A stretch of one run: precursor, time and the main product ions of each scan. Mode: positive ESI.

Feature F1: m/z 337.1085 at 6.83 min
149.1320: 8
152.1143: 9
166.9696: 8
179.0621: 8
206.8988: 10
219.1794: 8
245.0050: 7
251.1677: 9
252.1338: 8
267.0623: 8
275.0902: 9
275.1496: 11
279.1653: 9
279.9007: 8
296.1626: 9
298.1146: 14
301.2153: 9
302.1106: 14
302.1902: 8
308.0793: 11
309.8529: 7
316.0564: 11
335.2218: 8
337.1041: 100

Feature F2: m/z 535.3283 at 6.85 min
90.9775: 4
206.9992: 4
220.0969: 4
235.1256: 4
243.9441: 4
245.0914: 4
245.1148: 7
246.1232: 3
305.2183: 3
329.0056: 5
366.2361: 4
374.2973: 3
375.2967: 4
383.1978: 4
383.2519: 7
399.2461: 3
401.2661: 45
401.3246: 3
402.2671: 11
404.2844: 3
461.0812: 3
462.8351: 4
464.8582: 3
518.3121: 6
532.2816: 3
532.3921: 3
533.3339: 4
535.3238: 100

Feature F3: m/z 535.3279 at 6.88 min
104.1205: 4
135.0702: 3
194.9364: 2
197.0260: 3
216.1143: 4
246.1133: 3
311.1404: 3
330.2125: 3
330.9181: 3
337.1014: 3
338.1034: 3
350.8913: 3
370.2042: 3
370.2348: 4
375.2788: 4
379.1716: 5
392.8221: 3
396.1504: 3
401.2675: 37
402.2672: 7
433.1583: 3
454.1885: 3
456.8773: 4
495.2831: 3
497.3246: 3
512.1759: 3
517.2949: 3
535.3244: 100

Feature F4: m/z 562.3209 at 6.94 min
173.0312: 7
202.1196: 11
203.1204: 8
213.1751: 7
225.0732: 6
226.9432: 7
243.1148: 8
250.0920: 6
269.1776: 8
279.1256: 8
288.9226: 7
301.1860: 10
305.2043: 8
315.1931: 7
350.8986: 9
371.1619: 7
379.9167: 9
447.0905: 8
478.2290: 7
480.1985: 8
483.0505: 7
486.9906: 10
498.4947: 8
505.2888: 8
517.3594: 7
559.5618: 6
560.0892: 7
562.3162: 100

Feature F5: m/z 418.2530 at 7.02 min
416.2298: 1
418.2509: 100

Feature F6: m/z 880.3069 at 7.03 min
208.9942: 2
226.9464: 4
257.1872: 2
263.0805: 2
267.8439: 2
336.1558: 3
350.8951: 3
359.9109: 2
362.3806: 2
385.1719: 2
416.2366: 2
418.2476: 100
419.2508: 31
420.2461: 45
421.2468: 7
423.9707: 2
434.2176: 3
447.0697: 4
449.0601: 3
450.0721: 3
482.2172: 3
483.0497: 4
484.0452: 4
487.0451: 2
490.9080: 3
750.8165: 3
788.8323: 2
849.8979: 2

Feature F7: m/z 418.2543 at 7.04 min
418.2501: 100

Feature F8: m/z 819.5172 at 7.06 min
418.2480: 64
419.2517: 34
420.2463: 100
421.2487: 40
422.2509: 9

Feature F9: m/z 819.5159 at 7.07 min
418.2490: 59
419.2521: 35
420.2465: 100
421.2494: 41
422.2506: 7

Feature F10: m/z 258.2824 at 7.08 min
97.9850: 36
119.0903: 41
138.0236: 38
145.1056: 33
148.0379: 33
149.1005: 34
156.0348: 32
172.0821: 39
173.7859: 35
175.0923: 33
176.0681: 38
178.0553: 100
179.0992: 44
180.0649: 38
186.0361: 44
188.0868: 32
188.1059: 33
196.0588: 55
200.1212: 83
209.0543: 42
209.1268: 47
214.0797: 40
218.1082: 36
220.1351: 35
240.0985: 35

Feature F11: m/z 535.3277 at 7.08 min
135.0423: 6
163.0658: 7
179.1838: 8
180.0756: 7
206.0895: 7
206.9962: 5
217.1892: 7
233.0796: 6
239.1527: 6
263.1221: 6
296.1969: 5
358.2699: 5
363.2445: 5
399.2495: 28
399.3134: 5
400.2576: 7
401.2672: 36
402.2699: 10
403.2672: 6
418.2483: 5
420.2574: 6
452.0570: 6
493.2693: 6
505.2178: 8
512.3240: 6
531.3223: 5
533.3036: 6
535.3242: 100

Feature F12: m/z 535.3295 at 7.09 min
142.0915: 4
157.0499: 9
192.9549: 4
205.0814: 8
217.0871: 5
232.0994: 4
233.0847: 9
257.0661: 4
296.1256: 4
349.2496: 4
353.2239: 6
357.2919: 5
396.1985: 4
398.2452: 6
399.2481: 20
400.2514: 8
401.2654: 26
402.2646: 7
415.2428: 5
418.2508: 7
436.4913: 4
450.1897: 5
458.4660: 5
480.2200: 12
481.7487: 5
516.2292: 5
533.3133: 6
535.3259: 100

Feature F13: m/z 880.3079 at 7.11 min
226.9526: 4
234.0806: 2
290.1117: 2
305.0067: 2
375.2765: 2
376.3182: 2
389.1195: 2
405.0537: 2
413.7517: 2
415.3401: 2
417.8546: 2
418.2481: 100
419.2505: 19
420.2475: 36
421.2480: 8
429.2492: 2
447.0644: 8
449.0637: 5
483.0420: 6
485.0422: 3
487.0396: 4
487.8881: 2
546.0165: 2
558.6874: 2
601.8270: 2
680.7606: 2
775.7963: 2
815.3520: 2

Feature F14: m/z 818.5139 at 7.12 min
418.2486: 80
419.2524: 51
420.2460: 100
421.2497: 40
422.2524: 7
423.2558: 3

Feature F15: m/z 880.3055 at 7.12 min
242.0735: 2
255.1231: 2
268.1274: 2
269.0178: 2
271.1307: 2
378.8587: 3
406.9702: 2
417.5004: 2
418.0577: 2
418.2475: 100
419.2521: 23
420.2451: 31
421.2480: 10
422.2432: 2
436.2265: 2
439.3188: 2
447.0645: 5
448.0679: 3
483.0453: 4
484.0421: 3
485.0439: 6
486.0443: 2
487.0485: 4
489.0386: 2
586.7959: 2
615.7626: 2
783.1802: 2

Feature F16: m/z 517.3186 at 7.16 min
139.0405: 2
157.0462: 2
165.0953: 3
183.0661: 2
199.0791: 3
205.0815: 5
215.0694: 6
225.1003: 2
233.1040: 3
235.1565: 2
245.1212: 2
283.1570: 4
318.2936: 3
321.1291: 7
321.2368: 2
322.1301: 3
351.1190: 2
374.1552: 2
383.2563: 7
401.2691: 4
418.2506: 4
432.2160: 3
453.1714: 3
454.4178: 3
489.4981: 3
496.0189: 3
515.3196: 3
517.3143: 100

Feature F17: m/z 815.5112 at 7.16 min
135.9484: 3
158.9673: 5
246.1282: 4
257.2447: 4
286.8967: 4
337.1162: 3
353.2366: 5
382.2598: 4
389.9835: 4
407.0908: 4
412.1822: 3
417.9317: 4
418.2490: 100
418.3834: 4
418.7458: 4
419.2549: 28
420.2476: 53
421.2481: 21
443.0645: 4
444.8676: 5
451.8970: 4
460.1718: 3
483.0613: 3
657.6649: 4
672.7972: 4
725.4154: 4
741.4609: 4
812.4501: 4

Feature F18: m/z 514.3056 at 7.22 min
138.0377: 14
157.0461: 20
158.9597: 17
167.9639: 18
190.0628: 17
205.0884: 22
215.0681: 38
216.0675: 17
245.1216: 16
256.1731: 17
270.8684: 15
277.0732: 19
321.1318: 55
322.1333: 18
325.2440: 15
339.2241: 15
354.9741: 18
360.9422: 21
383.2559: 100
384.2704: 32
401.2671: 24
432.2152: 16
441.0974: 18
469.1634: 15
475.0922: 17
486.0736: 15
499.3063: 34
514.2984: 35

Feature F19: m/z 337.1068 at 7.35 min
110.0679: 6
138.0259: 8
139.0402: 6
146.8104: 6
172.8296: 8
179.1101: 8
183.1088: 6
202.1514: 6
205.1234: 7
215.0767: 7
222.1580: 6
227.1740: 7
240.0861: 8
258.0844: 7
258.2776: 8
267.1372: 8
268.9293: 8
273.0540: 6
278.9060: 8
292.0056: 10
295.0163: 8
304.3008: 7
310.1964: 9
335.1089: 9
335.1359: 8
337.1044: 100

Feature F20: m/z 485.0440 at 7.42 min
137.0644: 35
188.0461: 34
188.0652: 46
220.9363: 30
247.0563: 37
265.0825: 31
270.0470: 44
279.8274: 34
288.9146: 64
313.0988: 32
341.1881: 32
352.8924: 32
352.9859: 33
372.1635: 31
406.1715: 34
409.1593: 36
409.8257: 32
418.2367: 32
424.8481: 46
427.8356: 37
447.0680: 100
448.0707: 58
449.0670: 51
450.0757: 33
451.0637: 30
452.0698: 22
482.2769: 31
483.0468: 22

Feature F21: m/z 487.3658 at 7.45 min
132.9871: 8
158.9698: 7
160.9230: 8
173.0732: 7
210.1120: 7
251.2028: 9
266.0911: 8
276.1115: 7
301.1777: 8
317.1972: 7
322.9367: 8
342.1887: 9
365.1512: 11
370.8401: 12
383.1534: 8
391.1868: 8
400.2142: 8
406.1715: 7
408.1634: 7
408.8432: 9
443.1815: 7
449.0628: 28
450.0713: 11
485.0229: 7
485.1921: 7
485.2886: 10
485.7753: 9
487.3614: 100

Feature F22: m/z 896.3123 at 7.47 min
135.1142: 8
163.0787: 9
232.0477: 8
317.1512: 7
356.9080: 8
363.8104: 9
404.0765: 7
409.0815: 9
418.2400: 12
446.2327: 50
447.2345: 33
448.2289: 10
460.2015: 11
474.2277: 100
475.2345: 24
483.0408: 7
486.8595: 8
497.9531: 8
510.2501: 7
534.2492: 7
592.8763: 8
676.2446: 7
759.1450: 9
793.2993: 8
810.3976: 10
827.8099: 7
894.3009: 24
896.3074: 47

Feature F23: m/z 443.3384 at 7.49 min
186.1024: 5
209.9994: 5
226.9522: 6
260.9316: 6
262.1676: 6
269.2298: 7
270.8847: 6
273.1200: 6
288.9192: 6
306.9000: 5
315.1516: 5
323.2085: 6
326.9043: 7
329.1933: 6
347.2433: 7
352.9595: 6
359.2691: 7
360.9951: 6
361.0670: 6
386.1801: 6
401.3963: 6
409.0764: 6
425.2910: 7
441.2592: 7
441.2995: 7
441.7606: 7
443.3363: 100

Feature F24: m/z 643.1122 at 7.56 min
125.1003: 4
166.0300: 3
198.0615: 4
220.0408: 8
222.0189: 6
319.0770: 3
358.1913: 3
364.2927: 3
369.7296: 4
372.1229: 11
374.1243: 4
405.8669: 4
408.1002: 57
409.1040: 28
410.0995: 16
411.0962: 11
495.0706: 3
541.8248: 3
554.9816: 4
565.7182: 4
607.1302: 14
608.1337: 7
609.1327: 7
610.1306: 5
635.8159: 4
640.4082: 4
640.9601: 4
643.1082: 100

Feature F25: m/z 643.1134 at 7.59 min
166.0325: 2
168.0233: 1
168.0413: 1
198.0582: 1
206.0269: 2
220.0401: 4
220.9333: 1
221.0414: 1
222.0217: 5
226.9583: 2
296.0739: 1
372.1246: 4
373.1238: 3
408.1002: 44
408.1865: 1
409.1063: 12
410.0947: 16
411.1005: 4
412.0979: 2
412.3112: 1
487.2415: 2
607.1301: 11
608.1365: 5
609.1241: 2
623.0980: 2
625.1279: 2
639.2830: 1
643.1068: 100

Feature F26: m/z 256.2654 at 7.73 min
97.1007: 4
98.1035: 4
107.9673: 4
115.9751: 4
127.1500: 4
137.0972: 3
145.0988: 4
147.1172: 4
152.1467: 4
163.1500: 6
179.1106: 3
194.0929: 3
195.9100: 3
207.1743: 5
223.9554: 4
237.1845: 3
239.1594: 3
256.2644: 100

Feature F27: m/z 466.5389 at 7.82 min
95.0872: 6
134.0982: 8
135.1003: 9
138.0518: 6
143.0276: 7
165.0492: 7
171.8526: 9
172.9135: 7
208.9942: 6
219.0945: 19
220.0970: 6
220.9038: 7
221.0890: 11
240.9012: 6
244.9699: 12
245.9678: 7
246.9688: 6
264.9204: 8
332.9015: 8
337.1124: 7
339.2938: 6
401.8672: 7
402.2742: 6
434.9786: 6
440.1450: 6
464.2077: 8
464.7940: 6
466.5330: 100

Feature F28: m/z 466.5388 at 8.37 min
95.0815: 5
134.0960: 5
145.0244: 6
146.0406: 7
173.0157: 6
180.9931: 6
202.8966: 6
220.0941: 7
221.0903: 5
242.2841: 6
243.2920: 6
246.9688: 5
247.1597: 6
249.9742: 7
288.9263: 5
309.1672: 5
332.1903: 6
357.1601: 5
366.1526: 7
377.3882: 6
379.2773: 5
389.7241: 5
398.8807: 6
413.2092: 5
463.2911: 15
463.7699: 8
464.7857: 6
466.5338: 100

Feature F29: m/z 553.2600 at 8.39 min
133.9805: 5
135.0053: 7
186.1239: 5
226.9454: 7
288.9223: 6
310.1472: 5
332.1534: 7
338.1212: 7
383.2364: 5
395.0811: 5
395.8336: 4
408.9151: 5
416.2969: 5
419.1784: 11
421.2371: 5
462.0813: 6
462.8003: 6
466.5370: 6
482.8665: 6
486.8685: 9
520.6643: 5
521.3275: 6
527.7545: 7
528.9255: 5
551.3025: 12
551.3456: 5
553.2560: 100

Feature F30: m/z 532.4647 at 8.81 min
121.1081: 6
133.0678: 6
157.0478: 10
183.0230: 5
189.7832: 5
244.0917: 5
254.0744: 8
267.1477: 5
269.1388: 6
279.2291: 7
292.8571: 5
313.2068: 5
341.1204: 10
349.1221: 5
357.2888: 5
379.1718: 18
383.2563: 87
384.2573: 25
395.7717: 5
396.2567: 6
397.1893: 5
398.2212: 5
399.9547: 6
401.2649: 7
498.3488: 5
517.3127: 100
518.3173: 16
530.3191: 6

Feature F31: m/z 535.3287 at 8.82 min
137.1368: 1
139.0334: 2
157.0464: 7
179.1788: 2
208.0660: 1
254.0766: 1
255.0811: 2
267.0924: 1
267.1387: 2
279.2337: 1
294.2414: 1
321.1726: 1
330.9002: 1
341.1195: 1
357.2726: 2
375.2908: 2
376.2903: 1
379.1719: 1
383.2567: 18
384.2601: 6
385.2634: 2
407.2555: 1
413.3509: 1
517.3137: 16
518.3138: 4
519.3229: 1
531.4609: 1
535.3246: 100

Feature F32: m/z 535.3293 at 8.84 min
147.1171: 1
156.8529: 1
157.0435: 3
165.1311: 1
177.1131: 1
199.0555: 1
235.0925: 1
254.0747: 2
263.1711: 1
267.0872: 2
267.1413: 1
339.2684: 1
357.2778: 1
359.2557: 1
375.2981: 1
379.1726: 4
383.2554: 16
384.2605: 3
455.3027: 1
477.3036: 1
495.3304: 1
517.3157: 8
518.3186: 3
519.3177: 2
524.9065: 1
532.6912: 1
533.2872: 2
535.3254: 100

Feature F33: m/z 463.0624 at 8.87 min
121.1016: 43
134.0955: 76
165.0929: 32
171.8398: 29
179.0034: 29
180.9933: 43
189.0523: 28
207.0012: 41
216.9229: 29
219.0961: 100
234.9858: 32
242.9787: 32
246.9722: 32
312.2687: 32
327.2216: 37
327.9240: 30
330.9041: 37
333.3087: 34
340.0572: 33
343.1286: 29
348.1533: 37
392.8108: 30
413.8976: 32
460.7829: 40
461.0656: 38
461.3000: 37

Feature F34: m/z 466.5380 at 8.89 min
113.1270: 3
134.1051: 3
181.0037: 4
188.9559: 3
194.9364: 3
205.8783: 3
212.0521: 3
219.0941: 6
230.9302: 3
242.2848: 4
246.9686: 4
265.9605: 3
330.9253: 3
331.9107: 3
333.8170: 3
335.2914: 3
387.3347: 3
393.2442: 3
399.1665: 3
427.1482: 3
430.7962: 5
445.7870: 3
463.2920: 3
463.3729: 3
463.5032: 3
464.0604: 3
464.2830: 3
466.5338: 100

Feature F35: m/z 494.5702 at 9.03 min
93.0662: 5
96.0874: 5
127.1117: 5
139.1131: 5
155.0793: 6
159.1204: 5
219.1311: 5
226.9523: 13
227.1503: 6
235.1106: 5
242.2902: 5
244.8589: 5
246.2280: 4
256.9478: 6
263.2400: 17
271.3207: 4
273.2550: 6
288.9247: 21
291.0104: 4
320.2671: 5
341.9568: 5
424.8943: 5
427.1813: 4
451.3258: 7
455.3174: 5
477.3265: 6
492.5434: 5
494.5672: 100

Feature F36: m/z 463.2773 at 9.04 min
133.0654: 31
134.1005: 32
135.0587: 28
145.0411: 39
179.0038: 26
188.0542: 28
200.9508: 34
214.2547: 34
219.0965: 100
219.1237: 34
221.0990: 27
242.2875: 34
242.9690: 40
244.9694: 31
264.1339: 34
270.3185: 27
287.2304: 32
329.8221: 28
359.4277: 28
393.3075: 28
398.9322: 27
419.2467: 27
422.7708: 32
440.1575: 34

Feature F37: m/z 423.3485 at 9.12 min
140.0703: 4
158.9674: 5
162.0891: 7
165.9890: 4
173.1283: 5
216.9187: 6
220.9359: 5
220.9572: 6
247.1691: 6
273.2321: 5
284.9919: 5
287.1395: 5
288.9147: 5
300.2012: 5
322.9513: 5
357.1496: 6
384.7426: 5
385.1720: 4
401.1217: 5
401.1775: 7
403.9327: 4
404.2928: 5
417.2810: 6
421.3050: 4
423.3447: 100

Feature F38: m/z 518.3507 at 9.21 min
183.0365: 54
220.9246: 56
232.1266: 56
270.3207: 45
276.0884: 81
277.1809: 51
281.0511: 50
281.1446: 51
292.9830: 45
315.2297: 58
412.1782: 63
415.1858: 45
430.9041: 55
451.1654: 45
452.1932: 58
515.3812: 100
515.8175: 59
516.3505: 49

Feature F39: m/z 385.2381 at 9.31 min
147.1121: 8
154.0895: 7
168.0568: 9
213.8353: 7
215.0448: 7
220.9362: 7
263.1805: 8
278.0760: 7
281.0509: 9
294.2411: 8
315.2301: 15
318.8958: 8
323.8171: 7
324.2040: 7
337.2366: 13
339.3487: 7
343.1207: 7
346.3170: 7
358.2137: 7
361.2372: 8
367.3335: 8
382.2751: 8
383.1433: 10
383.2314: 9
383.2832: 7
383.3135: 15
383.3420: 10
385.2375: 100

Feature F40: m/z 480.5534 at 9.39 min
238.9185: 9
242.1068: 9
242.2802: 8
327.0007: 8
343.0240: 6
371.1649: 9
377.9013: 8
410.8405: 8
415.3345: 10
418.0035: 8
437.2384: 7
441.2802: 7
456.2084: 7
465.5095: 8
478.2804: 8
480.5463: 100

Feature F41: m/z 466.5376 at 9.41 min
115.9618: 2
141.1626: 4
160.9681: 2
173.0153: 2
194.9332: 2
208.9966: 2
219.1033: 2
220.0995: 2
242.2838: 4
243.9468: 2
246.9713: 2
247.9794: 2
261.1081: 2
283.3137: 2
311.3118: 2
320.8722: 2
332.8221: 2
357.1494: 2
374.0772: 2
397.8429: 2
398.9114: 2
398.9909: 2
425.3314: 2
431.2913: 3
442.1589: 2
457.4636: 2
463.2792: 2
466.5340: 100

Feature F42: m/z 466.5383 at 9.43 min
128.9492: 2
135.0568: 2
219.0971: 2
220.0969: 2
226.9493: 2
232.1294: 2
240.2714: 2
242.2831: 2
243.2111: 2
243.2907: 2
244.9710: 2
247.9642: 2
258.1934: 2
261.0892: 2
376.8777: 2
380.3126: 1
399.2541: 2
448.3035: 2
462.2059: 2
463.2870: 2
464.7761: 2
466.5352: 100

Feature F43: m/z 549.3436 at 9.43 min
123.1159: 8
157.0493: 15
161.1401: 6
221.1907: 5
221.9462: 6
254.0734: 11
255.0848: 5
256.9573: 5
263.2365: 4
333.0721: 5
357.2785: 8
383.2562: 37
383.3615: 5
384.2584: 8
385.2574: 4
495.7747: 5
505.8537: 5
517.3165: 28
518.3243: 15
532.3390: 5
545.3859: 5
547.3932: 5
549.3400: 100

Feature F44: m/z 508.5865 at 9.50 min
96.0894: 7
195.1368: 8
206.1328: 9
226.9568: 9
251.1841: 9
270.3155: 7
303.8781: 7
316.8007: 6
318.8479: 7
323.0194: 8
351.2273: 12
394.8171: 8
409.2416: 6
420.8216: 9
436.4872: 6
439.1690: 7
441.8967: 11
442.8763: 8
443.2784: 7
451.3136: 7
476.2952: 8
485.2892: 7
491.3186: 7
505.3448: 5
506.3105: 6
506.5663: 7
508.5843: 100

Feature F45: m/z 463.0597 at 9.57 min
114.0242: 52
134.0982: 63
135.0518: 57
173.0313: 73
179.0065: 73
219.0980: 100
238.8699: 58
242.2821: 76
242.9878: 87
244.9663: 72
246.9750: 61
379.1221: 72
437.7975: 66
453.8620: 55
456.1715: 61
460.7866: 66
461.3197: 75

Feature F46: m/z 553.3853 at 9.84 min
95.0892: 7
221.0813: 6
338.1180: 5
375.2028: 5
397.2682: 5
415.2666: 5
416.8783: 5
434.2525: 6
439.3061: 5
456.2819: 7
456.3457: 5
463.9576: 5
466.7784: 5
481.2896: 6
482.7315: 5
484.3551: 5
487.2064: 5
512.1218: 6
518.3303: 6
528.5006: 5
529.0040: 5
534.6815: 6
543.8939: 7
550.6205: 9
551.3312: 10
551.4056: 9
551.8164: 5
553.3808: 100

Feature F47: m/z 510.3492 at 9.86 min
211.1232: 7
226.9646: 9
242.9291: 6
252.8714: 10
255.2887: 7
256.3041: 6
262.9452: 7
302.1875: 8
306.9040: 6
319.0612: 7
320.1820: 7
371.1626: 7
373.2064: 7
394.9120: 6
419.7893: 9
435.1992: 6
447.7480: 5
464.5457: 7
474.3210: 7
489.2739: 6
490.5470: 6
499.3492: 7
507.3098: 5
507.5523: 6
507.8763: 8
508.5818: 100
510.3452: 86

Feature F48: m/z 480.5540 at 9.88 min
114.0943: 3
188.0542: 3
215.1002: 4
226.9523: 3
242.2833: 3
253.1052: 3
256.2997: 3
270.3189: 4
324.9390: 3
344.9664: 4
370.8246: 3
435.2358: 3
441.3324: 4
445.7828: 4
449.8935: 3
464.4549: 3
477.4781: 4
480.5496: 100

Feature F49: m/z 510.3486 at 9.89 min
150.8921: 5
158.9590: 5
177.1182: 8
226.9528: 10
255.1325: 5
270.3132: 6
306.9070: 12
341.3938: 5
342.2144: 5
373.2148: 10
376.8815: 6
382.4229: 5
443.3071: 5
489.9954: 7
492.5510: 6
499.3395: 7
507.2422: 6
507.3081: 6
507.3441: 8
507.8071: 7
508.3240: 5
508.5804: 100
508.8257: 9
510.3422: 72

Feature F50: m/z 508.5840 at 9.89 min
135.0008: 10
166.0863: 11
177.1208: 9
184.8799: 8
218.7614: 8
226.9512: 13
232.1324: 20
242.2901: 8
242.9287: 11
273.1003: 12
288.9125: 8
340.8315: 7
354.8841: 8
371.1609: 12
373.2123: 11
374.2126: 13
420.2455: 12
432.6819: 9
438.7263: 8
441.2102: 8
452.2605: 8
460.1714: 8
467.1610: 8
483.3525: 8
492.5535: 10
506.4178: 10
506.5594: 12
508.5794: 100

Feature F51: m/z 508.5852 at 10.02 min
114.1286: 5
225.1484: 5
226.9487: 8
256.2940: 7
270.3018: 6
270.7937: 5
271.0820: 5
305.1078: 5
306.9027: 8
321.1801: 6
325.9055: 5
330.9586: 7
410.4673: 6
414.7688: 5
418.8767: 5
435.2244: 7
442.8891: 6
449.7932: 8
457.0058: 6
460.2066: 6
466.8051: 7
474.2867: 5
476.3303: 8
483.0080: 6
505.3804: 7
506.3344: 6
506.5663: 7
508.5807: 100

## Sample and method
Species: Cyanobacteria
Mass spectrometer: maXis
Preparation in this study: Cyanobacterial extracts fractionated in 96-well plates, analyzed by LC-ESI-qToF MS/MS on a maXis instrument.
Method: LC-ESI-qToF MS/MS, maXis
Dataset: Cyanobacteria
